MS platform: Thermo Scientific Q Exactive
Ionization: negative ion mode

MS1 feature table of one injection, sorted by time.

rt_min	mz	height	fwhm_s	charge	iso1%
3.37	97.041	1.6e5	9	-	-
3.39	164.836	6.2e5	2	-	-
3.41	179.038	6.7e5	9	-	-
3.45	293.176	1.6e5	38	-	-
3.48	136.877	3.2e5	23	-	-
3.49	138.875	3.4e5	23	-	-
3.53	242.122	1.2e5	11	1	18
3.55	157.996	1.9e5	10	-	-
3.56	142.917	6.7e5	18	-	-
3.56	179.038	6.9e5	22	-	-
3.56	140.919	6.3e5	18	-	-
3.56	172.958	1.9e5	39	-	-
3.56	96.977	1.9e5	33	-	-
3.56	74.962	1.6e5	42	-	-
3.56	341.181	1.1e5	9	-	-
3.58	95.980	2.8e5	43	-	-
3.58	83.036	2.7e5	11	-	-
3.58	244.137	1.7e5	11	-	-
3.59	116.929	4.8e5	40	-	-
3.59	76.970	3.3e5	45	-	-
3.66	268.930	2.7e5	18	-	-
3.66	250.001	2.6e5	14	-	-
3.67	270.928	2.7e5	18	-	-
3.67	91.030	2.6e5	3	-	-
3.67	132.057	2.1e5	4	-	-
3.67	123.056	1.2e5	22	-	-
3.67	107.044	1.2e5	4	-	-
3.68	100.946	1.3e5	37	-	-
3.70	295.609	9.3e5	26	2	29
3.71	159.030	3.3e5	17	-	-
3.71	174.978	1.2e5	13	-	-
3.72	155.108	1.5e5	10	-	-
3.72	140.986	1.5e5	32	-	-
3.73	379.015	1.3e5	11	-	-
3.73	270.207	8.2e5	18	-	-
3.73	72.009	3.9e5	188	-	-
3.74	118.005	7.4e5	183	-	-
3.74	130.066	5.5e5	36	-	-
3.74	98.949	3.8e5	43	-	-
3.74	91.030	2.8e5	3	-	-
3.74	284.267	1.7e5	41	-	-
3.75	165.041	1.2e5	28	-	-
3.75	119.976	7.0e5	45	-	-
3.75	145.049	3.2e5	32	-	-
3.75	160.040	2.7e5	29	1	12
3.76	135.971	9.2e5	45	-	-
3.76	105.046	3.7e5	43	-	-
3.76	155.062	2.2e5	27	-	-
3.76	120.057	1.5e5	10	-	-
3.76	186.103	1.4e5	42	-	-
3.76	219.175	1.3e5	101	-	-
3.76	218.082	2.3e5	33	-	-
3.76	175.124	2.0e5	41	-	-
3.76	153.982	1.8e5	51	-	-
3.76	252.000	1.7e5	11	-	-
3.76	287.612	1.6e5	25	-	-
3.77	157.998	2.6e5	4	-	-
3.77	271.211	1.4e5	16	-	-
3.78	264.008	4.5e5	13	-	-
3.78	81.046	4.3e5	42	-	-
3.78	288.619	2.6e5	22	-	-
3.78	180.030	1.9e5	29	-	-
3.78	226.978	1.7e5	12	-	-
3.78	208.986	2.3e5	16	-	-
3.79	199.090	1.3e5	17	-	-
3.80	145.077	2.1e5	38	-	-
3.80	135.056	1.6e5	26	-	-
3.80	224.981	4.6e5	14	-	-
3.80	107.050	1.8e5	15	-	-
3.80	122.976	1.5e5	24	-	-
3.81	158.123	1.7e5	8	-	-
3.81	179.035	6.3e5	12	1	14
3.81	205.160	1.6e5	37	-	-
3.81	145.087	1.3e5	16	-	-
3.81	189.140	1.2e5	37	-	-
3.82	91.030	2.9e5	10	-	-
3.82	107.036	2.3e5	10	-	-
3.82	82.030	2.3e5	8	-	-
3.82	92.025	1.9e5	8	-	-
3.82	82.041	1.7e5	14	-	-
3.82	192.078	1.7e5	37	1	22
3.82	124.052	1.6e5	10	-	-
3.82	134.036	1.4e5	12	-	-
3.82	145.052	1.3e5	5	-	-
3.82	99.020	1.3e5	37	-	-
3.82	72.993	1.3e5	40	-	-
3.83	141.021	1.6e5	88	-	-
3.83	192.082	2.4e5	21	2	21
3.85	163.076	2.4e5	8	-	-
3.86	192.049	6.2e5	7	1	12
3.86	170.997	4.5e5	24	-	-
3.86	369.068	4.2e5	7	1	18
3.86	147.033	1.4e5	25	-	-
3.86	141.092	1.3e5	15	-	-
3.86	117.983	1.1e5	16	-	-
3.86	116.004	1.3e5	192	-	-
3.87	510.253	1.7e5	7	1	29
3.87	289.102	1.3e5	7	-	-
3.88	555.273	6.8e5	9	1	32
3.88	149.061	3.1e5	7	-	-
3.88	185.075	2.0e5	19	-	-
3.88	554.316	1.5e5	7	1	39
3.89	225.994	2.1e5	15	-	-
3.89	127.999	1.2e5	14	-	-
3.90	146.025	9.2e5	25	-	-
3.90	223.997	6.3e5	15	-	-
3.90	172.040	1.9e5	17	-	-
3.90	417.168	1.3e5	8	1	23
3.91	135.045	9.1e5	30	1	10
3.91	381.192	3.0e5	7	-	-
3.91	200.075	1.9e5	8	-	-
3.91	166.015	1.6e5	47	-	-
3.91	99.009	1.3e5	15	-	-
3.91	176.072	1.4e5	39	-	-
3.92	118.030	1.7e5	24	-	-
3.93	498.289	5.5e5	8	1	29
3.93	385.063	1.4e5	8	-	-
3.93	305.096	1.2e5	7	-	-
3.94	349.086	4.8e5	8	-	-
3.94	148.952	1.2e5	29	-	-
3.95	496.274	2.5e5	11	-	-
3.95	208.044	2.3e5	7	1	14
3.95	158.126	1.9e5	4	-	-
3.96	136.040	1.3e5	11	-	-
3.96	254.981	7.4e5	33	-	-
3.96	528.263	1.2e5	14	-	-
3.98	507.272	2.6e5	7	1	30
3.98	157.998	1.7e5	5	-	-
3.98	132.057	1.6e5	4	-	-
3.98	107.036	1.6e5	4	-	-
3.98	217.042	1.4e5	6	-	-
3.98	120.057	1.2e5	4	-	-
3.99	80.965	1.5e5	105	-	-
3.99	177.040	5.8e5	15	1	7
4.00	158.126	1.7e5	4	-	-
4.00	145.041	1.5e5	18	-	-
4.01	168.103	3.5e5	5	1	11
4.06	171.103	4.1e5	10	1	11
4.06	267.090	4.5e5	9	1	10
4.06	147.066	1.3e5	9	-	-
4.07	467.156	1.8e5	7	1	27
4.07	187.134	1.4e5	5	-	-
4.07	241.030	2.1e5	7	-	-
4.07	215.015	1.9e5	11	-	-
4.07	154.994	1.1e5	18	-	-
4.08	334.252	1.5e5	4	1	25
4.08	358.296	1.2e5	4	-	-
4.10	470.211	1.4e5	5	1	28
4.11	192.067	1.3e5	6	-	-
4.12	450.230	6.7e5	5	1	24
4.12	816.531	1.7e5	5	1	50
4.12	333.111	1.9e5	6	1	21
4.14	103.007	1.6e5	7	-	-
4.14	357.156	1.1e5	7	-	-
4.15	138.984	1.4e5	6	-	-
4.21	119.013	7.2e5	10	-	-
4.22	121.041	4.8e5	11	-	-
4.22	117.024	1.3e5	8	-	-
4.22	181.062	5.2e5	12	1	9
4.22	143.057	1.6e5	9	-	-
4.23	121.010	2.6e5	9	-	-
4.41	124.052	1.2e5	22	-	-
4.41	179.038	3.8e5	10	-	-
4.47	105.989	2.0e5	171	-	-
4.65	332.059	1.3e5	25	-	-
6.06	549.996	1.1e5	4	-	-
6.28	156.043	2.9e5	215	-	-
6.32	169.070	2.9e5	61	-	-
6.32	365.246	1.4e5	2	-	-
6.33	70.927	1.1e5	19	-	-
6.36	106.041	9.0e5	2	-	-
6.36	206.040	2.7e5	57	-	-
6.39	819.672	1.3e5	14	-	-
6.41	946.008	1.9e5	5	-	-
6.41	624.661	1.1e5	13	-	-
6.42	150.056	5.4e5	55	-	-
6.44	138.056	1.2e5	37	-	-
6.46	70.926	1.1e5	11	-	-
6.46	499.989	1.2e5	7	-	-
6.47	204.043	8.5e5	61	-	-
6.48	729.004	1.2e5	5	-	-
6.51	604.331	1.4e5	30	-	-
6.59	931.759	1.2e5	17	-	-
6.60	918.008	1.1e5	11	1	55
6.61	166.051	2.5e5	69	-	-
6.61	904.758	1.2e5	11	-	-
6.63	837.505	1.6e5	18	-	-
6.63	70.965	1.2e5	15	-	-
6.64	927.674	1.2e5	21	-	-
6.65	944.676	1.4e5	10	-	-
6.67	113.025	1.3e5	72	-	-
6.70	839.502	1.3e5	12	-	-
6.71	127.017	1.4e5	36	-	-
6.71	768.666	1.1e5	21	-	-
6.72	916.511	1.1e5	19	-	-
6.73	293.176	1.6e5	22	-	-
6.73	106.041	8.1e5	3	-	-
6.73	83.025	4.3e5	11	-	-
6.73	606.328	1.9e5	23	-	-
6.76	533.659	1.2e5	7	-	-
